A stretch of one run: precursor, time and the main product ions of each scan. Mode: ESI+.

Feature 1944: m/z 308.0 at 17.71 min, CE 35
strong (>30%): 201.9 244.0 265.8 279.9
medium (5-30%): 174.9 207.9 209.0 237.9 245.0 266.9 281.0

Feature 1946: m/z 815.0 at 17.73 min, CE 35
strong (>30%): 437.9 439.9
medium (5-30%): 242.0 343.8 345.9 438.9 441.0 441.9 455.6 457.2 457.4 531.8 533.9 619.1
weak (<5%): 244.0 347.9 455.3 617.1

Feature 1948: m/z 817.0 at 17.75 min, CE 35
strong (>30%): 437.9 439.9 441.9
medium (5-30%): 241.9 343.8 345.9 347.9 438.9 440.9 457.4 531.9 533.9 535.9 619.0
weak (<5%): 443.9

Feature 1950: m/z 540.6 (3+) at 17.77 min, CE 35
strong (>30%): 736.3 736.8
medium (5-30%): 491.2 491.7 509.5 509.8 510.3 525.3 679.7 737.2 737.7
weak (<5%): 497.7 525.5 525.8 526.1

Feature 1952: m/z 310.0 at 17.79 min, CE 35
strong (>30%): 246.0 267.9 281.9
medium (5-30%): 175.0 176.9 201.9 203.9 207.9 208.9 210.0 243.9 245.0 247.0 269.0 281.0 282.9 283.1
weak (<5%): 211.0 224.8 248.0 266.8

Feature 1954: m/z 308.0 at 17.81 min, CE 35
strong (>30%): 201.9 244.0 265.9 280.0
medium (5-30%): 174.9 180.0 207.9 209.0 245.0 266.9 280.9

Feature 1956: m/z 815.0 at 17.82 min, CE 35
strong (>30%): 437.9 439.9
medium (5-30%): 242.0 343.8 345.9 438.9 440.9 441.9 455.4 455.6 457.4 531.8 533.9
weak (<5%): 341.8 347.9 457.6 618.9

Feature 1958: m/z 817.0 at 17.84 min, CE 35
strong (>30%): 437.9 439.9 441.9
medium (5-30%): 241.9 244.0 343.8 345.8 347.8 438.8 439.1 440.5 440.9 442.9 443.9 455.4 457.3 457.6 533.8 535.7 535.9 618.9
weak (<5%): 242.1 531.9

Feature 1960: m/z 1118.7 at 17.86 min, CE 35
strong (>30%): 1101.0 1101.3 1101.5
medium (5-30%): 441.0 494.7 536.1 569.1 744.6 771.1 792.9 810.6 811.1 811.7 811.8 812.4 887.1 897.9 900.8 907.6 936.7 974.6 985.1 985.9 1009.1 1034.3 1037.7 1041.6 1043.3 1054.6 1070.5 1071.9 1072.4 1072.9 1087.1 1099.7 1100.1

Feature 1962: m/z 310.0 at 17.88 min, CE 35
strong (>30%): 246.0 267.8 281.9
medium (5-30%): 174.9 176.9 201.9 203.9 209.0 243.9 245.0 247.0 266.8 268.9 280.9 282.9
weak (<5%): 202.9 208.0 210.0 211.0 290.9

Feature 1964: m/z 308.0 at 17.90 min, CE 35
strong (>30%): 201.8 244.0 265.9 279.9
medium (5-30%): 175.0 180.0 208.0 209.0 245.0 246.1 266.9 280.9
weak (<5%): 281.8 288.9

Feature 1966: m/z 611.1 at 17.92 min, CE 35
strong (>30%): 397.2 448.2
medium (5-30%): 195.0 236.1 306.9 317.0 365.2 368.1 398.1 399.1 436.1 442.9 449.2 450.1 577.2 578.2
weak (<5%): 174.1 366.1 425.0 592.1

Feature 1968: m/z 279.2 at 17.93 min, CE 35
strong (>30%): 262.0
medium (5-30%): 180.0 230.5 263.0

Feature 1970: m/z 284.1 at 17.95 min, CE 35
strong (>30%): 185.0 233.6 240.0
medium (5-30%): 129.8 141.9 170.8 183.2 184.5 201.4 201.5 202.0 202.9 203.7 209.6 220.5 224.9 225.0 225.8 231.8 232.8 234.1 234.5 235.4 238.9 241.9 257.3 264.9 265.1 266.0
weak (<5%): 142.8 181.9 206.2 208.9 243.1 245.9

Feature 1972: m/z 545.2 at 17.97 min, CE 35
strong (>30%): 284.1
medium (5-30%): 413.2 413.5

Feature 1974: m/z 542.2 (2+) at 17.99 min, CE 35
strong (>30%): 411.5 411.9
medium (5-30%): 281.0 410.6 412.4 736.3 736.8

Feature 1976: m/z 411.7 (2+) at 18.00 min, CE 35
strong (>30%): 281.0
medium (5-30%): 281.6 282.0

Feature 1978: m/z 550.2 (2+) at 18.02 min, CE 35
strong (>30%): 419.5 420.0
medium (5-30%): 262.1 289.0 418.4 420.5 575.8
weak (<5%): 369.8

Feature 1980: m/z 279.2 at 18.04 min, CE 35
strong (>30%): 262.0
medium (5-30%): 179.9 263.0

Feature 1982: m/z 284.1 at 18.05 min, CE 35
strong (>30%): 184.9 233.4
medium (5-30%): 153.3 167.6 181.9 182.9 192.8 198.7 201.5 202.6 203.5 204.1 212.5 223.0 231.8 232.4 233.0 234.0 234.4 234.7 235.5 236.9 239.8 240.9 256.1 256.5 262.4 265.1 266.8 273.5 274.1 274.5

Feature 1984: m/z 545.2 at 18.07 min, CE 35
strong (>30%): 284.0
medium (5-30%): 413.4

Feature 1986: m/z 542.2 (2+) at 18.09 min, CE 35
strong (>30%): 411.5 411.9
medium (5-30%): 281.1 412.5 736.3 736.7

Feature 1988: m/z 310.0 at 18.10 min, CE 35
strong (>30%): 244.0 246.0 267.9 281.9
medium (5-30%): 176.9 201.9 202.9 204.0 207.9 209.0 245.0 247.0 267.0 268.9 281.0 282.9
weak (<5%): 210.1 210.9 229.0

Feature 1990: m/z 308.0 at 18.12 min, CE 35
strong (>30%): 201.9 243.9 265.9 279.9
medium (5-30%): 175.0 180.0 208.0 209.0 245.0 266.9 280.9 288.9
weak (<5%): 222.8

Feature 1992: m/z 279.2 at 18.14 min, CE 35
strong (>30%): 262.0
medium (5-30%): 179.9 230.5 231.5 263.0

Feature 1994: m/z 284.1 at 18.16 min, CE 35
strong (>30%): 181.8 184.9 201.4 232.9 233.6 239.9
medium (5-30%): 166.0 167.1 182.1 184.0 192.9 202.0 202.4 222.0 225.1 228.9 232.6 233.1 233.9 240.9 242.8 243.2 245.0 247.8 253.0 253.5 254.1 263.0 263.1 265.0 265.2 266.3 267.1 268.0 269.7 276.2

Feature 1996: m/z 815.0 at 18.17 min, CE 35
strong (>30%): 437.8 439.9
medium (5-30%): 241.9 343.9 345.9 438.9 440.9 441.9 455.6 457.5 532.0 533.8 618.9
weak (<5%): 244.0 347.8

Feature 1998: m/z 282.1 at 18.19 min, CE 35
strong (>30%): 181.9 231.0 231.5 231.8 232.0 232.5
medium (5-30%): 120.0 182.4 185.0 200.6 201.0 223.0 230.5 232.9 233.5 262.4 264.0 264.8 265.0
weak (<5%): 166.1 184.4 233.9

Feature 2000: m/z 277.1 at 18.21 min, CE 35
strong (>30%): 260.0
medium (5-30%): 144.9 162.8 180.0 261.0
weak (<5%): 140.0

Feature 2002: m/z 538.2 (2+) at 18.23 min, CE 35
strong (>30%): 408.5
medium (5-30%): 279.0 409.4

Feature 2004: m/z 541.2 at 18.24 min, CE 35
strong (>30%): 282.0 409.4 410.0 410.4
medium (5-30%): 411.1 411.5 411.9 509.4 525.3
weak (<5%): 408.3 491.5

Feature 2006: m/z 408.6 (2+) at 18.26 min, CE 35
strong (>30%): 279.0
medium (5-30%): 279.6 280.0

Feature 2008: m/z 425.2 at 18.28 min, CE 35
strong (>30%): 165.9

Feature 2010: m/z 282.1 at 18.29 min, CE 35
strong (>30%): 185.0 200.8 231.0 232.0 232.2 232.5 232.7 232.9
medium (5-30%): 103.6 119.9 120.0 151.1 168.8 180.0 182.4 184.6 186.0 190.4 201.9 207.9 222.7 223.4 231.5 233.6 234.3 234.9 241.1 241.8 245.9 246.7 246.9 249.0 258.6 259.2 263.0 264.1

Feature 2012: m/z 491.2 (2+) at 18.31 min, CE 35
strong (>30%): 361.5 408.4 408.9
medium (5-30%): 279.1 361.9 362.4 409.4

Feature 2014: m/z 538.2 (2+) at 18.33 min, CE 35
strong (>30%): 408.5
medium (5-30%): 279.1 409.4

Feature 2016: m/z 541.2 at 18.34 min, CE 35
strong (>30%): 282.0
medium (5-30%): 409.4 410.0 410.5
weak (<5%): 165.9

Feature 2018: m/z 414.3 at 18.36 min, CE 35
strong (>30%): 249.0
medium (5-30%): 166.0 173.0 249.9

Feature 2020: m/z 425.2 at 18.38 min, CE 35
strong (>30%): 166.0

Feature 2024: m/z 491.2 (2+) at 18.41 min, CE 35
strong (>30%): 361.4 408.5 408.9
medium (5-30%): 279.1 279.5 362.0 409.4
weak (<5%): 166.0 362.5

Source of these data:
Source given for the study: Lotus japonicus
MS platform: LTQ-FT (Thermo Fisher Scientific)
This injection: organism: Lotus japonicus; ecotype: B-129; tissue: stem
Study: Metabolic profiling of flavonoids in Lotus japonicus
